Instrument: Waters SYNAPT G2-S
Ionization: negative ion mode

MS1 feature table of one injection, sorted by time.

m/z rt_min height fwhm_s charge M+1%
256.154 6.54 3.2e3 4 - -
419.225 6.54 1.8e3 5 1 12
475.085 6.54 1.4e3 10 - -
449.107 6.54 1.2e3 3 - -
385.184 6.54 1.2e3 12 - -
349.199 6.54 1.0e3 7 1 32
437.179 6.54 9.9e2 4 - -
313.070 6.54 9.7e2 11 - -
397.146 6.54 8.7e2 3 - -
116.035 6.54 8.3e2 5 - -
270.170 6.56 2.5e3 4 - -
369.120 6.56 1.4e3 5 - -
299.054 6.56 1.1e3 11 - -
497.071 6.56 7.4e2 23 1 37
499.172 6.56 5.7e2 6 - -
243.033 6.56 5.6e2 6 - -
371.204 6.56 5.4e2 7 - -
181.123 6.56 5.2e2 9 - -
249.082 6.56 4.1e2 9 - -
373.186 6.56 4.0e2 16 - -
390.190 6.56 3.3e2 6 - -
511.250 6.56 3.2e2 9 - -
393.191 6.56 2.7e2 18 - -
311.148 6.56 2.6e2 9 - -
397.183 6.56 2.6e2 11 - -
215.128 6.58 2.7e3 9 - -
356.151 6.58 2.2e3 8 1 33
403.230 6.58 2.0e3 5 - -
258.991 6.58 7.7e2 73 - -
378.009 6.58 7.7e2 11 - -
403.194 6.58 5.3e2 17 - -
536.243 6.58 4.7e2 8 - -
236.091 6.58 4.4e2 10 - -
237.149 6.58 3.3e2 10 - -
301.037 6.58 3.0e2 10 - -
559.106 6.58 3.0e2 15 - -
191.019 6.58 2.8e2 19 - -
317.159 6.59 4.8e3 7 - -
413.215 6.59 4.7e3 5 - -
355.138 6.59 4.0e3 6 - -
225.149 6.59 3.8e3 4 - -
393.026 6.59 1.7e3 10 1 34
370.982 6.59 1.2e3 9 - -
527.045 6.59 1.0e3 35 1 23
373.142 6.59 7.0e2 5 - -
308.148 6.59 4.9e2 11 - -
279.160 6.59 3.6e2 7 - -
310.165 6.59 3.2e2 7 - -
445.238 6.59 2.9e2 19 - -
227.128 6.62 3.6e3 5 1 15
425.179 6.62 2.2e3 7 1 22
199.134 6.62 2.0e3 5 - -
162.023 6.62 1.1e3 6 - -
268.153 6.62 9.9e2 5 - -
193.035 6.62 9.9e2 8 - -
288.090 6.62 9.8e2 5 - -
443.187 6.62 8.3e2 6 - -
251.128 6.62 7.2e2 8 - -
249.111 6.62 5.5e2 10 - -
388.176 6.62 4.5e2 6 - -
341.158 6.62 4.4e2 6 - -
366.991 6.62 3.5e2 7 - -
348.149 6.62 3.3e2 12 - -
422.163 6.62 3.2e2 8 - -
269.138 6.64 1.5e3 5 - -
225.113 6.64 1.5e3 5 - -
346.167 6.64 1.2e3 7 - -
266.139 6.64 1.0e3 10 - -
164.071 6.64 9.1e2 26 - -
383.042 6.64 6.7e2 8 - -
503.116 6.64 6.5e2 6 - -
293.137 6.64 2.6e2 6 - -
325.200 6.64 2.5e2 11 - -
270.170 6.66 2.6e3 4 1 21
351.147 6.66 2.5e3 4 - -
513.136 6.66 2.2e3 3 - -
345.226 6.66 1.8e3 4 - -
423.201 6.66 6.0e2 7 - -
367.210 6.66 5.6e2 11 - -
283.190 6.66 5.4e2 7 - -
317.032 6.66 4.3e2 13 - -
269.175 6.66 2.8e2 36 - -
364.995 6.67 4.5e3 13 1 20
157.123 6.67 2.2e3 4 - -
288.126 6.67 1.7e3 11 1 14
281.138 6.67 1.4e3 20 1 19
271.154 6.67 1.3e3 4 - -
451.157 6.67 1.1e3 7 - -
362.068 6.67 9.7e2 7 - -
365.158 6.67 7.9e2 5 - -
213.022 6.67 7.8e2 10 - -
421.159 6.67 7.5e2 18 - -
275.095 6.67 6.8e2 4 - -
120.996 6.67 6.5e2 4 - -
155.107 6.67 5.5e2 5 - -
259.026 6.67 4.3e2 10 - -
394.002 6.67 4.2e2 9 - -
412.202 6.67 4.0e2 9 - -
497.232 6.67 3.7e2 12 - -
555.038 6.67 3.5e2 27 - -
314.050 6.67 3.3e2 14 - -
254.139 6.69 4.7e3 3 - -
285.039 6.69 1.9e3 11 1 18
379.141 6.69 1.8e3 3 - -
283.117 6.69 1.4e3 15 1 25
327.106 6.69 1.3e3 14 - -
209.118 6.69 7.4e2 6 - -
246.114 6.69 6.8e2 4 - -
268.158 6.69 5.6e2 3 - -
351.106 6.69 4.7e2 14 - -
339.179 6.69 2.9e2 17 - -
385.184 6.71 3.8e3 3 - -
238.107 6.71 3.0e3 4 - -
417.208 6.71 1.9e3 5 1 19
267.159 6.71 1.4e3 4 - -
509.234 6.71 8.8e2 5 - -
263.128 6.71 6.7e2 10 - -
495.255 6.71 4.7e2 12 - -
306.134 6.71 4.2e2 4 - -
551.317 6.71 3.4e2 12 - -
328.115 6.71 2.5e2 10 - -
197.154 6.72 3.4e3 3 - -
273.075 6.72 2.4e3 9 1 16
242.175 6.72 1.8e3 3 - -
429.209 6.72 1.7e3 4 - -
265.144 6.72 1.7e3 4 - -
464.179 6.72 1.2e3 11 - -
367.047 6.72 1.2e3 12 1 32
404.171 6.72 1.2e3 10 - -
361.150 6.72 8.0e2 15 - -
483.216 6.72 4.8e2 12 - -
241.144 6.72 4.5e2 6 - -
527.028 6.72 4.4e2 13 - -
392.989 6.72 4.0e2 11 - -
299.184 6.72 3.7e2 22 - -
350.164 6.72 3.5e2 12 - -
383.205 6.72 3.3e2 20 - -
251.139 6.72 3.1e2 7 - -
539.244 6.74 7.5e2 8 - -
257.174 6.74 6.5e2 7 - -
264.126 6.74 6.4e2 7 - -
385.084 6.74 6.4e2 8 - -
225.149 6.74 5.5e2 9 - -
298.053 6.74 5.5e2 9 - -
443.225 6.74 3.8e2 12 - -
430.197 6.74 3.5e2 7 - -
320.934 6.74 2.5e2 32 - -
409.179 6.74 2.5e2 12 - -
397.056 6.76 1.5e3 10 1 24
402.168 6.76 6.1e2 4 - -
248.128 6.76 4.5e2 14 - -
307.117 6.76 3.6e2 17 - -
451.194 6.76 2.8e2 7 - -
260.988 6.76 2.6e2 15 - -
268.154 6.78 3.0e3 5 - -
403.231 6.78 1.9e3 5 - -
279.123 6.78 1.7e3 10 1 16
345.154 6.78 1.2e3 6 - -
377.173 6.78 8.1e2 9 - -
367.137 6.78 6.9e2 9 - -
363.215 6.78 6.7e2 7 - -
385.146 6.78 6.4e2 5 - -
239.128 6.78 5.6e2 10 - -
366.193 6.78 5.4e2 7 - -
347.162 6.78 4.9e2 4 - -
315.049 6.78 3.7e2 10 - -
511.248 6.78 3.0e2 7 - -
365.162 6.78 2.5e2 11 - -
363.147 6.80 1.8e3 8 - -
299.094 6.80 1.4e3 7 - -
381.188 6.80 1.1e3 7 - -
430.177 6.80 1.0e3 7 - -
621.319 6.80 6.7e2 5 - -
241.017 6.80 6.4e2 10 - -
371.205 6.80 5.7e2 6 - -
402.154 6.80 5.4e2 7 - -
497.075 6.80 3.3e2 9 - -
368.151 6.80 3.3e2 11 - -
364.182 6.80 3.2e2 14 - -
599.338 6.82 2.0e3 4 - -
314.102 6.82 8.8e2 5 - -
527.034 6.82 7.4e2 14 - -
602.222 6.82 4.3e2 21 - -
509.273 6.82 3.6e2 8 - -
269.135 6.82 3.0e2 7 - -
429.246 6.82 2.6e2 13 - -
341.158 6.84 4.0e3 3 - -
255.159 6.84 3.3e3 4 - -
544.289 6.84 1.7e3 9 1 38
456.166 6.84 7.6e2 9 - -
397.218 6.84 6.6e2 3 - -
257.080 6.84 5.1e2 22 - -
318.136 6.84 4.2e2 6 - -
191.074 6.84 2.9e2 12 - -
301.200 6.84 2.8e2 7 - -
357.155 6.84 2.7e2 11 - -
330.136 6.86 2.2e3 5 - -
162.023 6.86 1.6e3 4 - -
294.109 6.86 1.2e3 7 1 22
417.209 6.86 1.2e3 4 - -
296.185 6.86 5.9e2 5 - -
276.126 6.86 4.9e2 10 - -
265.107 6.86 4.3e2 20 - -
351.215 6.86 3.8e2 5 - -
441.205 6.86 3.1e2 17 - -
211.134 6.86 3.0e2 4 - -
390.189 6.86 2.8e2 10 - -
285.171 6.86 2.6e2 8 - -
439.193 6.87 1.5e3 5 - -
551.244 6.87 8.5e2 3 - -
356.151 6.87 5.6e2 13 - -
395.005 6.87 4.7e2 11 - -
425.177 6.87 4.0e2 16 - -
295.153 6.87 3.8e2 9 - -
487.191 6.87 3.6e2 5 - -
294.132 6.87 2.9e2 8 - -
335.148 6.87 2.7e2 20 - -
500.724 6.87 2.5e2 15 - -
401.215 6.89 3.5e3 4 1 21
292.115 6.89 1.5e3 4 - -
541.262 6.89 1.3e3 4 - -
955.441 6.89 1.0e3 10 1 56
201.113 6.89 9.3e2 5 - -
431.222 6.89 8.8e2 7 - -
449.218 6.89 5.6e2 6 - -
317.068 6.89 4.5e2 10 - -
397.183 6.89 4.1e2 8 - -
311.151 6.89 3.7e2 9 - -
365.031 6.89 3.1e2 11 - -
525.029 6.91 4.7e3 62 - -
300.124 6.91 9.7e2 4 - -
239.164 6.91 4.9e2 3 - -
262.142 6.91 3.4e2 11 - -
191.019 6.91 2.7e2 20 - -
277.034 6.91 2.5e2 9 - -
327.216 6.92 1.9e3 10 1 27
419.223 6.92 5.5e2 7 - -
377.159 6.92 4.9e2 9 - -
365.156 6.92 4.4e2 9 - -
463.197 6.92 4.2e2 7 - -
157.087 6.94 2.9e3 11 - -
266.139 6.94 2.4e3 7 1 13
553.097 6.94 1.7e3 28 1 31
376.995 6.94 1.6e3 8 1 19
271.154 6.94 1.2e3 5 - -
229.143 6.94 1.2e3 9 - -
381.025 6.94 5.4e2 8 - -
283.154 6.94 3.3e2 41 - -
293.135 6.94 2.5e2 7 - -
238.108 6.96 4.6e3 4 - -
319.175 6.96 2.6e3 5 - -
347.162 6.96 8.7e2 7 - -
297.039 6.96 4.2e2 10 - -
957.455 6.96 3.0e2 10 - -
337.160 6.96 2.8e2 6 - -
365.999 6.96 2.8e2 7 - -
289.019 6.99 1.8e3 8 1 24
319.120 6.99 1.1e3 10 1 24
547.234 6.99 8.7e2 6 - -
351.051 6.99 7.7e2 8 - -
351.215 6.99 7.1e2 5 - -
301.081 6.99 6.5e2 11 - -
393.151 6.99 6.4e2 7 - -
353.038 6.99 6.3e2 6 - -
297.115 6.99 4.0e2 4 - -
359.184 6.99 3.7e2 6 - -
257.011 6.99 3.6e2 17 - -
289.074 6.99 2.6e2 11 - -
275.004 7.00 2.9e3 10 1 16
162.023 7.00 8.1e2 6 - -
395.135 7.00 7.3e2 7 - -
231.032 7.00 6.6e2 12 - -
407.168 7.00 5.8e2 10 - -
331.247 7.00 5.4e2 6 - -
367.174 7.00 5.4e2 11 - -
361.162 7.00 4.8e2 14 - -
391.148 7.00 3.6e2 20 - -
317.106 7.00 2.5e2 7 - -
283.060 7.02 2.9e3 9 1 22
411.160 7.02 2.1e3 4 - -
526.033 7.02 1.5e3 53 - -
443.223 7.02 6.8e2 7 - -
380.177 7.02 5.4e2 9 - -
249.113 7.02 4.2e2 13 - -
361.138 7.02 3.6e2 14 - -
347.184 7.02 3.4e2 7 - -
325.201 7.02 3.1e2 25 - -
427.067 7.04 3.0e3 8 1 18
361.000 7.04 1.4e3 9 1 27
277.019 7.04 9.7e2 10 - -
301.164 7.04 8.1e2 4 - -
547.011 7.04 6.7e2 69 1 32
268.036 7.04 5.8e2 10 - -
281.044 7.04 4.4e2 8 - -
361.126 7.04 4.2e2 8 - -
370.166 7.04 3.9e2 15 - -
200.996 7.04 2.8e2 32 - -
383.168 7.04 2.8e2 5 - -
513.066 7.06 2.0e3 70 1 30
283.117 7.06 2.8e2 16 - -
238.144 7.07 1.4e3 5 - -
287.999 7.07 1.3e3 11 - -
349.036 7.07 1.2e3 10 1 30
262.108 7.07 6.7e2 7 - -
397.056 7.07 6.5e2 5 - -
293.138 7.07 5.2e2 10 - -
323.151 7.07 4.5e2 5 - -
183.139 7.07 3.7e2 16 - -
250.144 7.09 1.5e3 11 - -
328.121 7.09 1.5e3 10 1 18
256.154 7.09 1.2e3 3 - -
387.161 7.09 4.7e2 9 - -
314.105 7.09 4.5e2 6 - -
500.221 7.09 4.3e2 23 - -
327.106 7.09 2.5e2 9 - -
549.229 7.11 2.2e3 4 - -
582.265 7.11 6.7e2 8 1 46
527.040 7.11 4.9e2 8 - -
634.228 7.11 3.4e2 7 - -
391.010 7.11 2.6e2 5 - -
393.026 7.12 9.6e2 9 - -
308.125 7.12 9.6e2 5 - -
254.996 7.12 8.9e2 9 - -
251.094 7.12 6.7e2 11 - -
441.208 7.12 6.2e2 5 - -
309.204 7.12 4.4e2 14 - -
180.912 7.12 4.1e2 66 - -
175.039 7.12 4.0e2 7 - -
367.009 7.12 3.9e2 15 - -
273.076 7.12 3.8e2 12 - -
195.069 7.12 3.6e2 14 - -
183.000 7.12 2.9e2 9 - -
267.065 7.14 4.4e3 7 1 15
270.170 7.14 3.3e3 6 - -
252.042 7.14 1.4e3 8 - -
331.174 7.14 8.8e2 6 - -
268.154 7.14 6.8e2 6 - -
350.167 7.14 5.3e2 21 - -
288.002 7.14 4.9e2 6 - -
223.039 7.14 4.5e2 8 - -
195.045 7.14 3.5e2 12 - -
573.125 7.14 3.4e2 12 - -
312.126 7.14 2.7e2 11 - -
619.303 7.14 2.6e2 6 - -
329.231 7.17 4.8e3 5 1 16
295.154 7.17 3.5e3 6 1 18
264.123 7.17 2.1e3 4 - -
411.199 7.17 8.5e2 5 - -
365.195 7.17 7.7e2 6 - -
314.050 7.17 4.9e2 11 - -
588.205 7.17 4.0e2 21 - -
283.023 7.17 3.4e2 16 - -
323.183 7.17 2.8e2 13 - -
195.139 7.19 2.8e3 5 - -
315.180 7.19 1.4e3 5 - -
226.145 7.19 1.4e3 5 - -
353.031 7.19 4.4e2 10 - -
362.980 7.19 4.2e2 8 - -
337.162 7.19 4.0e2 7 - -
381.022 7.19 3.6e2 9 - -
496.270 7.20 2.5e3 7 1 36
238.145 7.20 1.8e3 6 - -
377.030 7.20 1.1e3 8 - -
225.149 7.20 1.1e3 6 - -
263.128 7.20 6.6e2 7 - -
383.025 7.20 2.7e2 12 - -
407.004 7.22 2.9e3 9 1 24
349.163 7.22 2.2e3 17 - -
253.144 7.22 1.4e3 11 - -
294.170 7.22 1.2e3 8 - -
425.179 7.22 9.8e2 8 - -
439.157 7.22 4.3e2 4 - -
327.050 7.22 3.6e2 6 - -
293.107 7.22 3.4e2 21 - -
364.995 7.24 1.9e3 12 1 17
285.038 7.24 1.7e3 10 - -
333.190 7.24 1.6e3 5 - -
207.069 7.24 1.4e3 11 - -
344.151 7.24 1.4e3 16 - -
265.144 7.24 4.4e2 15 - -
413.035 7.24 4.3e2 5 - -
470.180 7.24 3.6e2 11 - -
302.143 7.24 2.7e2 11 - -
284.031 7.26 2.7e3 12 - -
228.160 7.26 1.4e3 8 - -
411.975 7.26 1.0e3 60 - -
377.231 7.26 6.2e2 5 - -
313.060 7.26 5.6e2 24 - -
301.016 7.26 4.4e2 8 - -
542.027 7.26 3.7e2 58 1 50
353.231 7.26 2.7e2 4 - -
380.972 7.27 3.4e3 7 1 19
353.122 7.27 1.4e3 10 - -
342.136 7.27 1.3e3 26 - -
309.133 7.27 1.3e3 14 1 25
240.160 7.27 1.3e3 5 - -
400.992 7.27 7.1e2 9 - -
533.228 7.27 5.2e2 7 - -
209.154 7.27 5.2e2 6 - -
393.154 7.27 4.9e2 6 - -
